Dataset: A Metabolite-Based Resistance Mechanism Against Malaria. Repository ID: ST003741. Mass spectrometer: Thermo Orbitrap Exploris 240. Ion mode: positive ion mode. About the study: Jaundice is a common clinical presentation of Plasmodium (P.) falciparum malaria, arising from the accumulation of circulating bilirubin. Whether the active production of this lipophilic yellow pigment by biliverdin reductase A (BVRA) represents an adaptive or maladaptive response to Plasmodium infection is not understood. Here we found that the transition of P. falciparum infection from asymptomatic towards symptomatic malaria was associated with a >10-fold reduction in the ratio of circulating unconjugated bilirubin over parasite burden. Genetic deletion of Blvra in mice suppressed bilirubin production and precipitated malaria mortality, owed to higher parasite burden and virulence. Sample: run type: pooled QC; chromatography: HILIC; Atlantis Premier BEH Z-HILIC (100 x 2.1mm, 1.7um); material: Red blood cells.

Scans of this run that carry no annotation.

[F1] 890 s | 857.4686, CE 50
strong (>30%): 464.0370

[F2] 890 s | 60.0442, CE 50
strong (>30%): 60.0443 43.0178
weak (<5%): 42.0337

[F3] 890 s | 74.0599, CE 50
strong (>30%): 46.0650
medium (5-30%): 74.0602

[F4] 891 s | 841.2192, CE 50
strong (>30%): 110.0714 120.0808
medium (5-30%): 129.1030 359.4462

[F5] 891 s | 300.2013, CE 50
strong (>30%): 63.0474 84.0054 179.2322

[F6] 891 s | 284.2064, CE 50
strong (>30%): 85.7466 226.3537 78.0172

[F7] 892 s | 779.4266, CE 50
strong (>30%): 558.6561 487.1622 515.6340

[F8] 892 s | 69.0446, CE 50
strong (>30%): 69.0447
medium (5-30%): 63.0299 60.1717 49.5649 55.3130 41.2659 54.7390 60.5408

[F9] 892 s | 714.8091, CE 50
strong (>30%): 586.8826

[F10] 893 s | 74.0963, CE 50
strong (>30%): 74.0964
medium (5-30%): 46.0651

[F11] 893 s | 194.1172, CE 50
strong (>30%): 135.0440 194.1168
medium (5-30%): 58.0652 107.0493 100.0170

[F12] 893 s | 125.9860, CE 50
strong (>30%): 108.0444 84.9596 105.3147 44.8750 55.9145 40.5122
